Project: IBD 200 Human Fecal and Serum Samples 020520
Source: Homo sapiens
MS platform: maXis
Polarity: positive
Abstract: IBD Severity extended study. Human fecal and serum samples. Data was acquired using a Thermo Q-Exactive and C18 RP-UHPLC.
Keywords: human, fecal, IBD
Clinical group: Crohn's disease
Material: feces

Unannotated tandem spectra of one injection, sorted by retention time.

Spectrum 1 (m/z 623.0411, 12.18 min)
82.943=950
90.976=1165
216.918=719
226.950=892
270.979=892
373.962=1008
395.969=926
413.977=1347
415.976=1273
455.992=2140
476.000=793
477.989=3512
540.004=10000
558.020=1752

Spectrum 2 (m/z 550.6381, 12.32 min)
80.947=6416
82.942=1802
90.976=10000
107.965=1993
123.039=2581
158.963=4943
197.075=2847
200.949=1581
216.919=7295
218.920=4766
226.948=9509
237.106=1670
298.347=1595
547.346=1625

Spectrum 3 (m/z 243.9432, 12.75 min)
66.033=586
83.061=768
107.060=1471
124.085=10000
133.975=520
143.966=439
148.085=3235
165.111=717

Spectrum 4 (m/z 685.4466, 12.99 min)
90.975=396
158.961=571
159.967=281
208.890=369
216.923=1401
218.916=497
226.950=1376
298.973=312
324.903=299
342.865=303
343.234=286
352.896=294
423.202=286
685.438=10000

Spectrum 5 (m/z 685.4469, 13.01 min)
82.943=275
90.977=241
158.963=540
181.084=194
190.965=251
200.949=292
203.020=221
206.891=218
216.921=992
218.907=194
226.949=1459
344.951=235
433.181=204
685.437=10000

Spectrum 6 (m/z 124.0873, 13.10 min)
77.038=4248
79.054=3606
80.056=876
92.049=883
93.057=776
95.048=747
96.051=747
105.043=1899
106.064=10000
107.071=4629
108.076=676
120.079=2300
121.086=4866
122.095=5815

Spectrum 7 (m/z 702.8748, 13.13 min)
90.976=345
158.962=851
200.948=299
216.921=489
226.949=10000
227.949=299
294.936=956
296.868=220
362.927=1754
430.909=1438
456.843=220
498.921=292
551.335=200

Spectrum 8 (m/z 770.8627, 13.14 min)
90.975=541
158.963=1436
200.947=334
211.949=323
216.921=312
226.949=10000
227.954=259
294.937=812
336.923=267
352.902=256
362.925=4124
430.913=1984
498.908=496
566.888=353

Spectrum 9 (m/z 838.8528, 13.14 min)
90.975=386
158.962=1603
200.952=825
226.950=10000
294.942=1776
336.933=410
362.925=7031
368.879=677
430.911=7261
431.917=986
494.830=350
498.904=3374
556.859=345
566.889=1420

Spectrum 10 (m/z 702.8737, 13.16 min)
90.975=468
158.962=1604
200.953=284
216.924=226
226.949=10000
227.952=255
294.936=408
362.925=2208
363.928=231
430.914=739
498.899=206

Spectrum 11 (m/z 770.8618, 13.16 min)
90.975=352
158.959=693
200.952=223
226.951=10000
227.950=641
228.957=274
294.941=512
336.926=205
362.924=3242
430.914=2212
498.893=380

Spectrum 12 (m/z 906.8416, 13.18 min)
158.962=1576
200.954=476
226.950=9023
247.162=3516
336.930=669
362.925=8394
430.912=10000
431.915=1003
498.900=4688
499.904=1162
566.889=3401
567.885=862
634.880=1219
702.863=1140

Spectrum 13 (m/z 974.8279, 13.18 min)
90.977=559
158.965=809
200.951=947
226.948=4414
294.940=691
362.923=3848
430.912=10000
431.914=737
498.899=3052
566.886=5439
567.898=638
634.874=1862
702.859=1790
770.844=677

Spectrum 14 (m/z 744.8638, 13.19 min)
90.975=585
124.091=526
158.962=2246
200.950=9312
216.920=576
226.950=4941
336.926=10000
338.929=508
362.920=992
404.914=2094
408.943=534
416.864=492
472.899=1187
473.902=1068

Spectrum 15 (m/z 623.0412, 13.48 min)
289.941=663
331.951=777
393.971=1409
413.978=1063
415.970=1272
455.983=1409
457.981=517
475.992=2455
477.988=3212
540.005=10000
541.009=1170
558.016=3226

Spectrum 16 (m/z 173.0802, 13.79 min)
60.987=3906
62.982=3008
68.952=2125
71.929=6426
72.937=8164
74.931=3135
78.996=3826
84.959=6216
88.013=2310
90.902=10000
92.900=6201
99.001=4402
104.007=2590
122.018=5303

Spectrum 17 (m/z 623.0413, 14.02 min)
331.957=832
351.964=521
393.976=1439
413.983=879
415.978=958
455.995=1091
457.990=572
476.000=1463
477.996=3085
478.991=460
540.014=7749
541.014=920
558.023=2738
623.042=10000
